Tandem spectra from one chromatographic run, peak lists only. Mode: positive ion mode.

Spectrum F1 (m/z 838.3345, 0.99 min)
```
m=453.1710 h=5
m=454.1666 h=4
m=496.2132 h=3
m=521.1389 h=7
m=594.1657 h=17
m=616.1885 h=3
m=617.1860 h=2
m=638.1575 h=100
m=656.1716 h=10
m=838.3333 h=93
```

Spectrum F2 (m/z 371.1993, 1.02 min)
```
m=59.0631 h=100
m=133.0651 h=3
m=185.1333 h=10
m=203.1432 h=8
m=221.1523 h=4
m=268.2635 h=54
m=293.1824 h=2
m=315.1330 h=9
m=354.2168 h=3
m=371.1987 h=85
```

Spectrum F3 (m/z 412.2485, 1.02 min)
```
m=74.0999 h=2
m=83.0859 h=9
m=100.1137 h=98
m=245.1136 h=2
m=293.1867 h=2
m=359.2954 h=6
m=371.2105 h=2
m=377.3108 h=4
m=395.3021 h=3
m=412.2498 h=100
```

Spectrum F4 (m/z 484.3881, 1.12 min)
```
m=88.1126 h=13
m=133.0854 h=5
m=327.2005 h=9
m=403.3568 h=17
m=413.3408 h=13
m=421.3681 h=6
m=431.3499 h=27
m=449.3585 h=26
m=467.3652 h=70
m=484.3820 h=100
```

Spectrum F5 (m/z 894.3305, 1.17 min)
```
m=616.1760 h=100
m=894.3201 h=19
```

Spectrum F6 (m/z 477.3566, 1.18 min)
```
m=59.0523 h=5
m=133.0858 h=3
m=173.1533 h=7
m=175.1225 h=3
m=326.1205 h=10
m=436.1294 h=9
m=459.3425 h=3
m=460.2941 h=10
m=468.8444 h=15
m=477.3583 h=100
```

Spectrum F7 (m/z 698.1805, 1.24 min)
```
m=498.1487 h=2
m=521.1385 h=13
m=550.1791 h=1
m=579.1464 h=1
m=594.1676 h=20
m=638.1573 h=100
m=656.1666 h=11
m=698.1785 h=48
```

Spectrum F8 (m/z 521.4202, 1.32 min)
```
m=86.0980 h=3
m=104.1075 h=13
m=105.1113 h=4
m=125.0004 h=5
m=184.0734 h=100
m=185.0765 h=30
m=338.2774 h=3
m=444.2591 h=2
m=503.3330 h=41
m=519.6868 h=2
```

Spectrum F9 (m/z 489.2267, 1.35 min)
```
m=59.0624 h=24
m=119.0856 h=5
m=249.1030 h=4
m=392.3456 h=5
m=416.2193 h=8
m=454.3943 h=6
m=471.3637 h=5
m=472.2968 h=98
m=472.3927 h=10
m=489.2275 h=100
```

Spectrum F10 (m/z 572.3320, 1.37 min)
```
m=88.1130 h=3
m=125.0013 h=2
m=184.0727 h=41
m=185.0751 h=2
m=295.2259 h=2
m=519.4067 h=2
m=531.1348 h=1
m=537.3840 h=1
m=537.4266 h=2
m=572.3347 h=100
```

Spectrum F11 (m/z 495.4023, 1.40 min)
```
m=184.0729 h=6
m=267.1642 h=9
m=417.3593 h=3
m=441.3721 h=8
m=453.1510 h=17
m=454.1580 h=100
m=459.3884 h=8
m=460.3676 h=3
m=477.3979 h=18
m=495.4076 h=12
```

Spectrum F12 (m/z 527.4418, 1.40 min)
```
m=59.0632 h=33
m=219.1736 h=4
m=338.2741 h=4
m=386.2739 h=15
m=467.2693 h=7
m=468.2750 h=27
m=469.3269 h=6
m=509.2773 h=8
m=509.3009 h=4
m=527.4399 h=100
```

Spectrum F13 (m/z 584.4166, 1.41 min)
```
m=100.1125 h=71
m=496.3446 h=12
m=503.4051 h=16
m=513.4362 h=25
m=521.4154 h=27
m=525.2292 h=48
m=549.3878 h=24
m=549.4452 h=100
m=566.3895 h=63
m=567.4507 h=21
```

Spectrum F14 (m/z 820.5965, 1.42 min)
```
m=133.0856 h=2
m=177.1121 h=1
m=518.3147 h=1
m=542.3204 h=13
m=635.3846 h=11
m=699.4347 h=1
m=727.4555 h=1
m=785.5045 h=7
m=803.5608 h=3
m=820.5962 h=100
```

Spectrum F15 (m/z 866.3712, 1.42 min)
```
m=498.1476 h=1
m=521.1411 h=6
m=579.1404 h=1
m=594.1685 h=14
m=638.1582 h=93
m=656.1665 h=12
m=866.3672 h=100
```

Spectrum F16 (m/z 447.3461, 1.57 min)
```
m=242.2212 h=9
m=387.3316 h=6
m=388.2482 h=8
m=411.3123 h=7
m=411.3328 h=7
m=412.2835 h=7
m=429.3317 h=16
m=430.1715 h=11
m=430.3325 h=6
m=447.3435 h=100
```

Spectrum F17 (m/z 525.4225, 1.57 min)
```
m=59.0617 h=13
m=184.0715 h=37
m=185.0836 h=13
m=186.0780 h=35
m=428.3338 h=15
m=465.3073 h=18
m=484.1676 h=42
m=507.4152 h=11
m=508.4030 h=15
m=525.4205 h=100
```

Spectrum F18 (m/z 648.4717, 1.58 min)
```
m=257.1733 h=7
m=271.1903 h=7
m=343.2467 h=11
m=357.2592 h=15
m=441.2836 h=5
m=527.3547 h=52
m=555.3886 h=6
m=613.4293 h=100
m=631.4394 h=37
m=648.4624 h=97
```

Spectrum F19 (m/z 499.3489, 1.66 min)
```
m=104.1082 h=2
m=105.1093 h=1
m=184.0733 h=7
m=185.0758 h=4
m=186.0773 h=7
m=187.0811 h=2
m=250.9857 h=2
m=457.1506 h=17
m=481.3389 h=7
m=499.3453 h=100
```

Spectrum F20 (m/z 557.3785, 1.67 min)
```
m=59.0628 h=13
m=89.0593 h=12
m=133.0862 h=31
m=177.1103 h=16
m=371.2280 h=65
m=372.2331 h=73
m=504.4087 h=17
m=522.4266 h=47
m=540.4243 h=89
m=557.3759 h=100
```

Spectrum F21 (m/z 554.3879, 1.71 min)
```
m=104.1078 h=3
m=184.0730 h=14
m=478.3299 h=8
m=496.3409 h=100
m=519.4083 h=1
m=537.4182 h=1
m=554.3959 h=11
```

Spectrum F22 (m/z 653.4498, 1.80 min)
```
m=59.0633 h=2
m=349.2112 h=100
m=350.2192 h=2
m=373.2123 h=3
m=515.3899 h=2
m=522.3707 h=2
m=593.3690 h=1
m=616.1743 h=12
m=618.4534 h=2
m=653.4446 h=75
```

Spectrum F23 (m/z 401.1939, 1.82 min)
```
m=59.0670 h=1
m=85.0301 h=7
m=281.1829 h=2
m=303.2183 h=1
m=319.1911 h=16
m=341.1162 h=1
m=341.1859 h=16
m=342.2705 h=4
m=360.2283 h=2
m=401.1957 h=100
```

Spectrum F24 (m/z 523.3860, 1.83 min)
```
m=86.0976 h=3
m=104.1076 h=22
m=105.1109 h=6
m=125.0001 h=6
m=184.0730 h=100
m=185.0763 h=32
m=258.1099 h=3
m=340.2928 h=6
m=446.2747 h=3
m=505.3490 h=56
```

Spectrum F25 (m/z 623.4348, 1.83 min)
```
m=184.0731 h=8
m=319.1931 h=3
m=343.1942 h=100
m=522.3589 h=11
m=523.3568 h=5
m=561.2917 h=3
m=561.3019 h=2
m=563.3238 h=3
m=563.3979 h=3
m=587.4047 h=4
```

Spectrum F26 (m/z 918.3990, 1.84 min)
```
m=498.1493 h=1
m=521.1394 h=5
m=594.1678 h=10
m=638.1575 h=73
m=656.1686 h=9
m=918.3976 h=100
```

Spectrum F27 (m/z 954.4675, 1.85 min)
```
m=544.3354 h=3
m=557.1617 h=2
m=616.1765 h=100
m=674.2280 h=29
m=896.4136 h=1
m=954.4681 h=18
```

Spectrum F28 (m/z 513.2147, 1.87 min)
```
m=250.9861 h=1
m=393.1810 h=2
m=427.2701 h=2
m=457.1524 h=100
m=460.3862 h=1
m=478.3983 h=1
m=496.4084 h=3
m=513.2138 h=40
```

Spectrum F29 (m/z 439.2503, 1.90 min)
```
m=135.0810 h=7
m=161.1306 h=4
m=207.1009 h=5
m=263.1269 h=6
m=267.2884 h=5
m=319.1944 h=100
m=320.2003 h=4
m=379.2170 h=22
m=422.3590 h=4
m=439.2449 h=86
```

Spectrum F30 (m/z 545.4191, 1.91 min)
```
m=104.1078 h=7
m=146.9814 h=4
m=340.2907 h=6
m=485.1205 h=2
m=485.2619 h=18
m=486.2670 h=99
m=527.4076 h=3
m=543.6167 h=2
m=545.4125 h=100
```

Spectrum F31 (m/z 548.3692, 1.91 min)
```
m=119.0860 h=30
m=133.0651 h=5
m=184.0735 h=21
m=263.1270 h=9
m=307.1187 h=5
m=397.2024 h=9
m=411.1807 h=5
m=530.3552 h=6
m=531.2755 h=100
m=548.3677 h=89
```

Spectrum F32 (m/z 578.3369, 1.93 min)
```
m=88.1134 h=20
m=229.0033 h=3
m=379.1123 h=2
m=435.1674 h=13
m=449.1518 h=2
m=457.2047 h=5
m=491.2233 h=3
m=518.2480 h=3
m=533.2867 h=2
m=578.3348 h=100
```

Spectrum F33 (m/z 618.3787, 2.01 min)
```
m=88.0773 h=1
m=88.1136 h=30
m=119.0861 h=2
m=263.1291 h=1
m=397.2046 h=1
m=500.1559 h=1
m=531.2745 h=6
m=558.1669 h=1
m=559.1700 h=5
m=618.3753 h=100
```

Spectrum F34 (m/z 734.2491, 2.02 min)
```
m=521.1437 h=2
m=557.1674 h=2
m=594.1705 h=2
m=614.1732 h=1
m=616.1760 h=100
m=617.1790 h=3
m=638.1611 h=11
m=656.1705 h=1
m=674.2294 h=19
m=734.2517 h=7
```

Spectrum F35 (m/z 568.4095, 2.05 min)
```
m=104.1095 h=3
m=184.0742 h=13
m=417.1672 h=1
m=492.3445 h=6
m=509.2689 h=1
m=510.3554 h=100
m=515.4459 h=1
m=533.2219 h=2
m=533.4405 h=2
m=568.4114 h=17
```

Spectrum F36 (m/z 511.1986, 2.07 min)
```
m=86.0979 h=4
m=104.1082 h=22
m=105.1113 h=6
m=125.0001 h=7
m=184.0737 h=100
m=185.0768 h=30
m=328.2935 h=7
m=455.1365 h=20
m=493.3481 h=60
m=511.1983 h=57
```

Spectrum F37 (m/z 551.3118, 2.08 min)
```
m=119.0861 h=15
m=120.0888 h=11
m=231.1768 h=6
m=232.1780 h=5
m=382.1830 h=8
m=383.1870 h=27
m=400.2067 h=4
m=534.1944 h=39
m=534.2831 h=100
m=551.3146 h=27
```

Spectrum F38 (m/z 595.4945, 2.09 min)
```
m=391.3604 h=16
m=435.3444 h=19
m=535.1894 h=8
m=541.4557 h=12
m=542.4570 h=14
m=559.4781 h=27
m=560.4734 h=34
m=577.4853 h=100
m=578.4772 h=8
m=595.4891 h=56
```

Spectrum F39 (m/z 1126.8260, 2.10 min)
```
m=473.2619 h=5
m=531.3547 h=2
m=532.3365 h=98
m=533.3512 h=2
m=595.4153 h=2
m=616.1724 h=4
m=617.1736 h=6
m=617.4777 h=2
m=618.4632 h=2
m=1126.8116 h=100
```

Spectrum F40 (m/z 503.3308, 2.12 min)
```
m=313.1154 h=1
m=443.2360 h=1
m=444.2542 h=6
m=447.1918 h=1
m=459.2518 h=1
m=467.3853 h=3
m=473.4888 h=1
m=485.3985 h=4
m=486.2999 h=1
m=503.3369 h=100
```

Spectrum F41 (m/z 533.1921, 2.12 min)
```
m=104.1087 h=6
m=119.0863 h=8
m=120.0897 h=4
m=161.0966 h=15
m=175.1129 h=5
m=231.1747 h=31
m=382.1844 h=100
m=473.2621 h=9
m=474.2684 h=55
m=533.1938 h=70
```

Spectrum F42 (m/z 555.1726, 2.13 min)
```
m=404.1660 h=22
m=495.2314 h=1
m=555.1743 h=100
```

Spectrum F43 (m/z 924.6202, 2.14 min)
```
m=195.1225 h=25
m=377.3260 h=55
m=394.3529 h=100
m=531.2699 h=3
m=548.2997 h=3
m=553.2546 h=2
m=554.2632 h=3
m=617.1748 h=3
m=804.3770 h=2
m=924.6147 h=17
```

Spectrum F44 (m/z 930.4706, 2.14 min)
```
m=399.3081 h=5
m=400.2888 h=1
m=400.3453 h=12
m=531.2689 h=2
m=532.3352 h=2
m=616.1765 h=100
m=674.1345 h=2
m=674.2301 h=31
m=872.4092 h=1
m=930.4621 h=15
```

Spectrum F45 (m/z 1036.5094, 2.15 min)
```
m=119.0857 h=4
m=263.1279 h=2
m=307.1180 h=2
m=397.2013 h=6
m=411.1823 h=3
m=506.3620 h=5
m=531.2740 h=100
m=547.2690 h=2
m=548.2982 h=46
m=1036.5055 h=44
```

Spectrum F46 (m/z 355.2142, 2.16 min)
```
m=295.1947 h=100
m=296.1986 h=2
m=313.2059 h=3
m=355.2188 h=13
```

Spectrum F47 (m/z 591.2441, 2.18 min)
```
m=59.0633 h=37
m=60.0676 h=3
m=289.1421 h=3
m=339.2520 h=15
m=531.1718 h=7
m=531.3269 h=4
m=532.2789 h=7
m=559.4016 h=2
m=573.4467 h=4
m=591.2471 h=100
```

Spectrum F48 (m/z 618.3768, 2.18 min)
```
m=88.1137 h=30
m=339.2554 h=2
m=497.3460 h=2
m=531.2718 h=4
m=558.1641 h=3
m=558.4418 h=3
m=559.1685 h=21
m=616.5062 h=2
m=618.3775 h=100
```

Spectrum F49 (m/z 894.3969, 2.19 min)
```
m=498.1516 h=1
m=521.1428 h=7
m=579.1426 h=1
m=594.1699 h=14
m=638.1586 h=92
m=656.1709 h=11
m=894.3986 h=100
```

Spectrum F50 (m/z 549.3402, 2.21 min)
```
m=119.0859 h=23
m=120.0894 h=9
m=133.0651 h=5
m=263.1288 h=6
m=264.1316 h=4
m=307.1186 h=2
m=397.1999 h=3
m=398.2062 h=8
m=412.1827 h=5
m=532.2772 h=100
```

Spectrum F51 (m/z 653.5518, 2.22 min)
```
m=59.0641 h=9
m=295.1953 h=46
m=296.1961 h=30
m=333.2072 h=9
m=355.2084 h=5
m=356.2220 h=5
m=551.4313 h=15
m=552.4380 h=77
m=612.4615 h=22
m=653.5461 h=100
```

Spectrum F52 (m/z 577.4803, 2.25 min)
```
m=119.0848 h=4
m=279.2330 h=4
m=321.2084 h=5
m=391.3628 h=6
m=435.3473 h=4
m=517.3214 h=6
m=532.2780 h=13
m=541.4631 h=5
m=559.4742 h=26
m=577.4818 h=100
```

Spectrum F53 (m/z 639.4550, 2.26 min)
```
m=331.1303 h=2
m=333.2021 h=4
m=377.0898 h=2
m=433.1508 h=1
m=522.1274 h=1
m=566.2536 h=1
m=595.1696 h=2
m=621.4420 h=2
m=622.3129 h=8
m=639.4532 h=100
```

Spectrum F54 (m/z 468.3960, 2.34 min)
```
m=89.0618 h=5
m=133.0857 h=7
m=283.1745 h=34
m=391.3560 h=17
m=397.3434 h=12
m=405.3713 h=27
m=415.3568 h=68
m=433.3682 h=71
m=451.3749 h=35
m=468.3918 h=100
```

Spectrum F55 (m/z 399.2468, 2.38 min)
```
m=57.0758 h=2
m=98.9878 h=3
m=101.0975 h=5
m=199.0719 h=15
m=279.2128 h=3
m=299.1599 h=27
m=321.2119 h=13
m=381.3035 h=4
m=381.3221 h=3
m=399.2523 h=100
```

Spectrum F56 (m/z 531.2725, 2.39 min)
```
m=119.0859 h=44
m=133.0653 h=9
m=235.1463 h=4
m=237.1608 h=3
m=263.1312 h=5
m=307.1147 h=3
m=397.2050 h=7
m=411.1776 h=7
m=472.3042 h=10
m=531.2739 h=100
```

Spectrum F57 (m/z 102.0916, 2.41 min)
```
m=57.0737 h=1
m=58.0685 h=13
m=60.0477 h=100
m=60.0847 h=15
m=72.0833 h=2
m=74.0989 h=8
m=84.0827 h=1
m=102.0935 h=52
```

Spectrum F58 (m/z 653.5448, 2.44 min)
```
m=59.0630 h=10
m=184.0706 h=2
m=333.2011 h=2
m=371.2248 h=45
m=546.3510 h=1
m=593.4570 h=2
m=612.4098 h=1
m=636.2792 h=2
m=636.3098 h=1
m=653.5419 h=100
```

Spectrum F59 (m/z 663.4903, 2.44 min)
```
m=320.1918 h=2
m=321.2103 h=100
m=339.2207 h=1
m=380.2456 h=1
m=381.2310 h=4
m=381.2578 h=2
m=495.2575 h=1
m=546.3523 h=3
m=603.4643 h=89
m=663.4897 h=9
```

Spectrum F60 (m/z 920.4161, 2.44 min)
```
m=498.1476 h=1
m=521.1422 h=5
m=546.3508 h=2
m=594.1668 h=10
m=638.1592 h=73
m=656.1656 h=8
m=920.4148 h=100
```

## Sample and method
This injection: method: positive mode; run type: pooled QC
Title: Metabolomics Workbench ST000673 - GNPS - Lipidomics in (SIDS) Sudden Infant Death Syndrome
